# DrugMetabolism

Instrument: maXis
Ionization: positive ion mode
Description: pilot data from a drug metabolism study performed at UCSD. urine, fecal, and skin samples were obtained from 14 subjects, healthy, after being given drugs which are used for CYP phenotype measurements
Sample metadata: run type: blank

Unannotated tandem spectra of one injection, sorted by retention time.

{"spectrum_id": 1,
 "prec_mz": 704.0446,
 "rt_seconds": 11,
 "mz": [644.0100, 645.0081, 597.7267, 422.8901, 458.9958, 580.9549, 641.0241, 646.0917, 276.9024, 554.7953, 560.7868, 643.8410, 650.2947, 318.8546],
 "abundance": [100, 28, 4, 4, 4, 3, 3, 3, 3, 3, 3, 3, 3, 3]}

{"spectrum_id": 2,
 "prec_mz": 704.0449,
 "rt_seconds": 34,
 "mz": [644.0114, 645.0080, 584.8217, 642.9920, 80.9426, 360.9503, 535.7966, 620.6995, 624.7654, 484.7617, 557.7571, 595.8151, 603.1069, 566.7898],
 "abundance": [100, 23, 3, 3, 3, 3, 3, 3, 3, 3, 3, 3, 3, 2]}

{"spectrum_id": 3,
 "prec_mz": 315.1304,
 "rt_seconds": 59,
 "mz": [149.0571, 150.0597, 255.0304, 232.9843, 196.9556, 275.0725, 194.9949, 238.1084, 234.9432, 288.9121],
 "abundance": [100, 19, 11, 5, 4, 4, 4, 3, 3, 3]}

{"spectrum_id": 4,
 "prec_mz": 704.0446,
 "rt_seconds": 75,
 "mz": [644.0085, 645.0104, 643.9477, 602.0225, 643.1467, 582.0447, 370.0155, 556.7115, 80.9422, 516.8190, 555.2481, 445.7966, 645.0701, 677.9848],
 "abundance": [100, 12, 10, 7, 3, 3, 3, 3, 3, 3, 3, 2, 2, 2]}

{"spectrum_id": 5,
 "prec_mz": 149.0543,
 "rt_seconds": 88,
 "mz": [105.0362, 121.0987, 118.9401, 130.0041, 84.9551, 105.9750],
 "abundance": [100, 56, 48, 48, 42, 33]}

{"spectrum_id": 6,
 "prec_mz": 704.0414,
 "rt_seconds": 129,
 "mz": [644.0102, 645.0204, 644.0632, 294.9654, 333.4087, 646.0253, 204.9202, 643.7081, 645.9877, 530.8832, 643.9252, 580.1236, 501.7987, 498.8234],
 "abundance": [100, 18, 13, 6, 5, 5, 4, 4, 4, 3, 3, 3, 3, 3]}

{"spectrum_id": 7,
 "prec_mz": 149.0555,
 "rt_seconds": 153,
 "mz": [149.0554, 105.0316, 97.0052, 131.9969, 137.8530],
 "abundance": [100, 11, 8, 6, 5]}

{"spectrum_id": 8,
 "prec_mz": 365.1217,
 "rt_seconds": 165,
 "mz": [223.0362, 290.9244, 324.9375, 355.9583, 111.1140, 243.1077, 280.9409, 305.1458, 244.9258, 186.8118],
 "abundance": [100, 85, 78, 73, 66, 56, 49, 49, 41, 39]}

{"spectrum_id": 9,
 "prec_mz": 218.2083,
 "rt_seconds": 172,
 "mz": [218.2085, 194.9422, 195.0491, 177.9659, 204.0546, 96.9192, 143.0250, 175.9368, 172.9396],
 "abundance": [100, 10, 10, 9, 7, 6, 6, 5, 5]}

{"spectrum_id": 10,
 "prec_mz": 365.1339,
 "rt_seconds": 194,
 "mz": [365.1363, 273.9888, 145.0066, 300.0821, 363.2246, 260.9951, 340.0232, 324.9674, 315.7350, 322.9702, 246.9295, 326.8867],
 "abundance": [100, 11, 10, 10, 9, 6, 6, 6, 6, 6, 5, 5]}

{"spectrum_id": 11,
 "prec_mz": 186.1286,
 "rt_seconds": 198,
 "mz": [163.1125, 164.1192, 181.1199, 127.0915, 186.1261, 115.9546, 165.1115, 163.9326, 145.0831, 144.9865],
 "abundance": [100, 18, 18, 15, 13, 7, 7, 7, 6, 5]}

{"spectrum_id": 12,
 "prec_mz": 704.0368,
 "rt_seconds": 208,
 "mz": [644.0131, 645.0134, 164.9145, 580.4308, 627.9595, 656.9725, 84.9046, 693.9751, 603.8389, 646.0378, 410.9330, 300.9798, 392.9549, 621.0765],
 "abundance": [100, 15, 11, 8, 7, 6, 6, 5, 5, 5, 5, 5, 4, 4]}

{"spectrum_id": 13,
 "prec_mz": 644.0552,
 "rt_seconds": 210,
 "mz": [641.0160, 493.8304, 385.2055, 440.9261, 511.0084, 485.8542, 528.9012, 598.1807, 493.0028, 522.9767, 488.7551, 624.2301, 544.8295, 551.8039],
 "abundance": [100, 57, 47, 47, 47, 45, 45, 45, 43, 43, 41, 39, 37, 37]}

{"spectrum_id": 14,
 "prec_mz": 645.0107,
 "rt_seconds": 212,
 "mz": [645.0161, 464.8872, 469.0554, 194.8581, 532.9454, 337.1050, 515.0128, 554.4442, 627.0636, 208.1179, 581.7189, 499.8770, 624.9831, 376.9222],
 "abundance": [100, 63, 42, 37, 36, 34, 34, 33, 33, 31, 31, 30, 28, 27]}

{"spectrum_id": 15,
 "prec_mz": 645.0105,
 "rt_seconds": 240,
 "mz": [645.0081, 417.4117, 538.9966, 627.0555, 388.7941, 461.0769, 583.0847, 625.1534, 604.7307, 170.8772, 628.0566, 199.0266, 587.7629, 625.0350],
 "abundance": [100, 48, 44, 41, 39, 39, 38, 36, 35, 33, 33, 32, 32, 32]}

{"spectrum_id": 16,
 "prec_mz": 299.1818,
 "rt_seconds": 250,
 "mz": [299.1831, 253.1740, 254.1738, 173.0367, 193.1099, 255.2884, 214.9055, 266.0132, 295.1490, 256.1567, 294.9034, 275.0191],
 "abundance": [100, 11, 8, 7, 7, 6, 6, 6, 6, 5, 5, 5]}

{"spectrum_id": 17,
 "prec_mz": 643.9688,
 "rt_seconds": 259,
 "mz": [604.5842, 457.0959, 545.4432, 384.8918, 310.0112, 291.9960, 585.0597, 422.8524, 539.7177, 369.7155, 510.7953, 560.7319, 580.8467, 334.8539],
 "abundance": [100, 90, 69, 67, 62, 59, 54, 51, 51, 49, 49, 49, 49, 46]}

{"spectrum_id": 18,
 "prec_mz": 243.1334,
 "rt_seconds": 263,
 "mz": [243.1345, 152.9712, 170.9576, 188.1321],
 "abundance": [100, 6, 5, 5]}

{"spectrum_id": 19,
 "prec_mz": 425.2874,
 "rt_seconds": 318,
 "mz": [425.2867, 365.1288, 152.9644, 125.1266, 387.2045, 400.0715],
 "abundance": [100, 7, 7, 7, 6, 5]}

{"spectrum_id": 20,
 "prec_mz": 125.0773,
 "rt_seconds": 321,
 "mz": [125.0777, 116.9739],
 "abundance": [100, 53]}

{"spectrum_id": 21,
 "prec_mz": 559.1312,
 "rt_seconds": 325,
 "mz": [559.1318, 357.0796, 373.1312, 223.0581, 372.1141, 373.0938, 283.2664, 447.1309, 501.0729, 520.4391, 375.0895, 82.9404, 221.1370, 244.0869],
 "abundance": [100, 4, 3, 3, 3, 3, 2, 2, 2, 2, 2, 2, 2, 2]}

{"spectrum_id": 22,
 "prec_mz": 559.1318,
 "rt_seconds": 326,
 "mz": [559.1307, 357.0685, 373.1014, 225.0578, 223.0614, 371.1014, 374.0948, 375.1035, 372.1001, 431.0864, 286.0150, 358.0722, 301.0576, 287.0078],
 "abundance": [100, 3, 3, 3, 2, 2, 2, 2, 1, 1, 1, 1, 1, 1]}

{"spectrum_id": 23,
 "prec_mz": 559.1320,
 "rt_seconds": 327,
 "mz": [559.1313, 358.0741, 373.1143, 374.1096, 357.0641, 247.8532, 557.1957, 492.1246, 209.0110, 210.9657, 503.3636, 355.0968, 360.0679, 557.4032],
 "abundance": [100, 5, 4, 3, 2, 2, 2, 2, 2, 2, 2, 2, 2, 2]}

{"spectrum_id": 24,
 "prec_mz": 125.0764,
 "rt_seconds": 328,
 "mz": [115.9606],
 "abundance": [100]}

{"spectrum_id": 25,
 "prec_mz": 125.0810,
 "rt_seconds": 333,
 "mz": [115.9547],
 "abundance": [100]}

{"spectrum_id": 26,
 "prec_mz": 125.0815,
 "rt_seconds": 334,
 "mz": [125.0819, 115.9592, 116.9677, 102.9500],
 "abundance": [100, 47, 23, 12]}

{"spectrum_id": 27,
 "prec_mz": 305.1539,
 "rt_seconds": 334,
 "mz": [305.1568, 280.8959, 264.8835, 80.9429, 174.9497, 235.8996, 283.8952, 285.0505, 218.8703, 203.1039, 190.9792, 227.8858, 298.8995, 303.1989],
 "abundance": [100, 11, 10, 9, 9, 9, 8, 7, 7, 6, 6, 6, 6, 6]}

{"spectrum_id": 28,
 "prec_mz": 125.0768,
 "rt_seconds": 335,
 "mz": [83.0546, 116.9667, 117.9515],
 "abundance": [100, 53, 42]}

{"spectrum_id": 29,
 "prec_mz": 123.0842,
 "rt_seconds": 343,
 "mz": [123.0891, 122.0939, 123.0574],
 "abundance": [100, 24, 22]}

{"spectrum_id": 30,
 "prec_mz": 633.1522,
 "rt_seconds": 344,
 "mz": [633.1485, 373.0920, 357.0644, 372.1005, 355.0670, 374.1035, 371.0962, 356.0725, 224.0571, 448.1201, 283.0457, 447.1213, 287.0082, 302.0580],
 "abundance": [100, 15, 11, 11, 10, 9, 8, 7, 6, 5, 5, 5, 4, 4]}

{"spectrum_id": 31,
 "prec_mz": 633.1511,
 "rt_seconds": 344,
 "mz": [633.1503, 357.0675, 373.0947, 371.1013, 372.1025, 299.0790, 355.0675, 431.0866, 356.0772, 223.0628, 225.0599, 374.0984, 285.0120, 447.1179],
 "abundance": [100, 11, 8, 6, 6, 5, 4, 4, 4, 4, 4, 3, 3, 3]}

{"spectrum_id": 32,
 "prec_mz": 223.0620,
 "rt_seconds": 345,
 "mz": [207.0327, 209.0019, 166.0980, 187.9633, 182.9502, 161.9585, 159.9447, 163.0728, 177.9595, 211.0138],
 "abundance": [100, 44, 35, 35, 32, 31, 27, 25, 24, 24]}

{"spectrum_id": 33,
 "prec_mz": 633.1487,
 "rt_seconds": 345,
 "mz": [633.1496, 373.1001, 357.0690, 447.1165, 372.1087, 371.0992, 299.0831, 301.0576, 225.0421, 225.0625, 223.0551, 356.0721, 298.0770, 374.0979],
 "abundance": [100, 17, 12, 9, 9, 7, 6, 5, 5, 4, 4, 4, 4, 3]}

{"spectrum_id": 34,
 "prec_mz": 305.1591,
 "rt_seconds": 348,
 "mz": [305.1578, 280.8985, 236.8929, 191.8816, 282.8916, 246.8753, 176.9503, 213.0498, 297.9106, 303.1799, 234.8968, 272.9135, 135.1000, 229.8942],
 "abundance": [100, 15, 10, 8, 8, 7, 6, 6, 6, 6, 6, 6, 6, 6]}

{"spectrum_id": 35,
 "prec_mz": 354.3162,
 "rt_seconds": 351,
 "mz": [331.3002, 354.3172, 313.2922, 332.3015, 295.2849, 77.0002, 75.0217, 241.2146, 349.8218, 121.0618, 349.3055, 103.0763, 131.0829, 293.1397],
 "abundance": [100, 61, 35, 28, 18, 15, 15, 9, 8, 7, 7, 7, 7, 7]}

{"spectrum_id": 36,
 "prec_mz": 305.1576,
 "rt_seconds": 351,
 "mz": [305.1554, 280.8936, 281.9032, 303.1435, 220.0480, 136.0426, 260.2209, 234.8939, 264.8824, 115.9606, 262.8929, 167.9924, 213.8699, 300.8895],
 "abundance": [100, 21, 10, 9, 8, 7, 7, 7, 6, 5, 5, 5, 5, 5]}

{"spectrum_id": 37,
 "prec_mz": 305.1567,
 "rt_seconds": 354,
 "mz": [305.1550, 280.8995, 234.9035, 268.8958, 254.9011, 298.9132, 211.8945, 252.9354, 197.9724, 219.8926, 250.8919, 282.8995, 238.0155, 243.9939],
 "abundance": [100, 15, 11, 10, 9, 7, 7, 6, 5, 5, 5, 5, 5, 5]}

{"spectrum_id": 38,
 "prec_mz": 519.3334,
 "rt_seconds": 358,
 "mz": [459.3011, 347.1776, 403.2432, 291.1113, 481.2901, 460.3119, 461.3153, 404.2445, 235.0516, 348.1833, 292.1132, 188.9787, 398.1706, 169.9867],
 "abundance": [100, 100, 78, 58, 31, 30, 27, 23, 22, 19, 13, 12, 9, 9]}

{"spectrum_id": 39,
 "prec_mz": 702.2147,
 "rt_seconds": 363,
 "mz": [371.1013, 355.0712, 445.1249, 223.0629, 372.1001, 429.0875, 297.0866, 356.0699, 299.0615, 359.0177, 430.0897, 281.0532, 300.0592, 357.0631],
 "abundance": [100, 55, 42, 33, 31, 30, 25, 18, 16, 15, 15, 14, 13, 13]}

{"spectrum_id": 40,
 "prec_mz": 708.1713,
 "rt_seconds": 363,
 "mz": [708.1698, 371.1043, 372.0974, 355.0736, 373.0996, 374.0990, 301.0550, 357.0607, 431.0831, 430.0910, 358.0707, 360.0222, 287.0047, 225.0521],
 "abundance": [100, 10, 7, 6, 5, 4, 4, 4, 4, 4, 4, 4, 3, 3]}

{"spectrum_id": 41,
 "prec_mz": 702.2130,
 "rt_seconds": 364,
 "mz": [371.1006, 355.0669, 223.0628, 445.1206, 372.1024, 429.0873, 299.0624, 297.0793, 373.0986, 357.0667, 356.0687, 446.1197, 359.0240, 285.0088],
 "abundance": [100, 54, 46, 45, 40, 39, 24, 24, 21, 20, 19, 17, 16, 15]}

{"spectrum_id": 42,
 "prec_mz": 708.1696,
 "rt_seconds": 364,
 "mz": [708.1674, 372.1077, 299.0625, 358.0647, 371.0978, 357.0612, 448.1168, 224.0572, 301.0620, 355.0698, 361.0289, 373.0942, 300.0644, 374.1049],
 "abundance": [100, 10, 8, 7, 7, 6, 6, 6, 6, 6, 6, 6, 5, 5]}

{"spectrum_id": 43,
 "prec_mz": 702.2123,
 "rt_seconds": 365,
 "mz": [371.1008, 429.0926, 445.1190, 355.0700, 372.1054, 223.0650, 299.0642, 373.0970, 446.1236, 297.0816, 356.0697, 359.0262, 281.0492, 224.0650],
 "abundance": [100, 49, 46, 42, 40, 38, 21, 21, 20, 20, 20, 18, 13, 12]}

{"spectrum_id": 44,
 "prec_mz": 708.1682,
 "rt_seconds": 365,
 "mz": [708.1720, 299.0628, 373.1001, 208.0349, 300.0620, 355.0782, 433.0833, 374.1048, 337.1125, 431.0898, 281.0484, 267.9978, 337.0974, 581.1238],
 "abundance": [100, 13, 9, 8, 8, 8, 7, 7, 7, 7, 6, 6, 6, 5]}

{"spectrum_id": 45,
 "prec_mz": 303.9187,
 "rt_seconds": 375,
 "mz": [280.9000, 253.9066, 252.9006, 262.8936, 281.8979, 234.9032, 243.0850, 113.0510, 268.9009, 298.8931, 255.9030, 126.9446, 175.0842, 191.8869],
 "abundance": [100, 36, 26, 21, 21, 20, 19, 15, 15, 14, 13, 13, 13, 13]}

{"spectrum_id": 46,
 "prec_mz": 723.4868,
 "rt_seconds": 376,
 "mz": [663.4551, 664.4590, 685.4406, 551.3329, 607.3889, 495.2634, 608.3948, 440.2036, 665.4561, 686.4236, 663.3936, 552.3347, 383.1424, 553.3391],
 "abundance": [100, 36, 33, 29, 29, 19, 14, 13, 12, 10, 8, 7, 7, 5]}

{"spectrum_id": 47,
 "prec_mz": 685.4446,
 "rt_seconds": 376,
 "mz": [685.4368, 629.8279, 338.1158, 199.0983, 478.9396, 311.1446, 622.1208, 683.3785, 154.9253, 208.9952, 517.3883, 337.0464, 371.1049, 525.1345],
 "abundance": [100, 11, 9, 8, 8, 7, 7, 6, 6, 6, 6, 5, 5, 5]}

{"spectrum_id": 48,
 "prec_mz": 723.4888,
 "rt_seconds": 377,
 "mz": [663.4541, 664.4568, 551.3260, 607.3923, 495.2658, 685.4334, 439.2090, 608.3955, 665.4640, 686.4349, 552.3360, 496.2678, 609.3950, 608.3239],
 "abundance": [100, 57, 42, 39, 35, 25, 12, 12, 12, 12, 11, 8, 7, 5]}

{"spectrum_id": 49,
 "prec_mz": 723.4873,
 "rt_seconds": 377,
 "mz": [663.4545, 664.4567, 607.3934, 685.4404, 551.3335, 495.2653, 608.3968, 665.4613, 552.3343, 686.4412, 439.2077, 383.1425, 553.3342, 496.2682],
 "abundance": [100, 48, 38, 23, 20, 20, 13, 13, 8, 5, 5, 4, 4, 3]}

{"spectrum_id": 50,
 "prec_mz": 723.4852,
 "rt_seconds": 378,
 "mz": [663.4521, 664.4582, 607.3944, 685.4392, 551.3307, 495.2709, 608.3953, 665.4626, 686.4384, 439.2043, 552.3310, 496.2681, 383.1453, 440.2093],
 "abundance": [100, 53, 29, 24, 19, 17, 16, 12, 10, 8, 8, 6, 4, 3]}

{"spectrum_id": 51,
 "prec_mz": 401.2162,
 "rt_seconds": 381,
 "mz": [352.6772, 353.6814, 353.1805, 163.0703, 354.1775, 357.9962, 399.3137, 390.2171, 347.9942, 171.9713, 360.8523, 193.1195, 333.8082, 163.9730],
 "abundance": [100, 42, 37, 21, 20, 18, 16, 15, 15, 13, 12, 11, 10, 10]}

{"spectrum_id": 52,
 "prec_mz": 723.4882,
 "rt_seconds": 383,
 "mz": [663.4556, 664.4614, 607.3914, 551.3292, 608.3936, 685.4347, 495.2669, 552.3289, 439.2030, 665.4662, 686.4409, 496.2691, 609.3932, 383.1401],
 "abundance": [100, 52, 44, 35, 28, 25, 24, 15, 11, 10, 7, 6, 5, 4]}

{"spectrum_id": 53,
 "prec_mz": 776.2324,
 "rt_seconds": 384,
 "mz": [371.1004, 355.0709, 372.0994, 299.0598, 223.0634, 445.1187, 356.0676, 225.0466, 446.1193, 359.0311, 373.1041, 447.1151, 341.0156, 503.1112],
 "abundance": [100, 84, 61, 53, 47, 46, 45, 33, 33, 30, 29, 25, 22, 22]}

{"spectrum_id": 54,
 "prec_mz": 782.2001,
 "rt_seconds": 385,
 "mz": [373.1028, 357.0676, 372.0955, 356.0712, 374.1026, 300.0680, 299.0606, 447.1266, 355.0709, 371.1039, 429.0882, 225.0583, 301.0646, 448.1174],
 "abundance": [100, 76, 55, 53, 52, 48, 44, 44, 43, 38, 34, 31, 29, 28]}

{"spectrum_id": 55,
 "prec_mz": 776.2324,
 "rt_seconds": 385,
 "mz": [371.1022, 355.0689, 445.1193, 223.0618, 372.0993, 446.1262, 356.0729, 299.0595, 357.0758, 429.0920, 503.1101, 359.0252, 373.0977, 430.0900],
 "abundance": [100, 67, 50, 40, 38, 28, 26, 24, 23, 22, 18, 17, 17, 15]}

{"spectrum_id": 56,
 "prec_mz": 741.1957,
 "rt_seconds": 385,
 "mz": [299.0607, 429.0878, 239.0939, 355.0718, 359.0283, 149.0410, 503.1062, 300.0597, 504.1112, 415.0349, 505.1102, 281.0504, 430.0919, 416.0309],
 "abundance": [100, 46, 36, 32, 31, 29, 29, 28, 27, 20, 20, 20, 18, 18]}

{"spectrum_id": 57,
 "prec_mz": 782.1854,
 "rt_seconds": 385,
 "mz": [782.1901, 357.0702, 223.0626, 361.0240, 301.0571, 356.0728, 371.1021, 373.0989, 355.0710, 360.0317, 358.0572, 431.0841, 447.1248, 374.1021],
 "abundance": [100, 48, 37, 32, 31, 26, 25, 24, 23, 19, 18, 17, 17, 16]}

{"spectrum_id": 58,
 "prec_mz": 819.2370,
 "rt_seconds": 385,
 "mz": [355.0706, 371.1003, 372.1024, 445.1238, 503.0989, 223.0654, 281.0540, 299.0597, 504.1036, 359.0365, 430.0938, 285.0141, 267.0052, 447.1009],
 "abundance": [100, 63, 56, 52, 39, 38, 37, 37, 25, 24, 22, 20, 16, 15]}

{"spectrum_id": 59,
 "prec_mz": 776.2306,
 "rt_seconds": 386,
 "mz": [371.1010, 355.0707, 445.1178, 372.1013, 299.0618, 373.0989, 223.0627, 297.0791, 429.0842, 446.1207, 357.0669, 359.0350, 225.0409, 447.1262],
 "abundance": [100, 68, 60, 49, 31, 23, 22, 21, 21, 20, 18, 17, 17, 16]}

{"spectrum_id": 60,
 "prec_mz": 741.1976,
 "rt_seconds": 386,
 "mz": [299.0605, 503.1071, 359.0321, 429.0864, 300.0630, 504.1081, 281.0515, 355.0699, 149.0429, 430.0894, 239.0907, 415.0408, 221.0842, 225.0419],
 "abundance": [100, 64, 51, 43, 32, 31, 28, 27, 26, 24, 22, 22, 18, 18]}
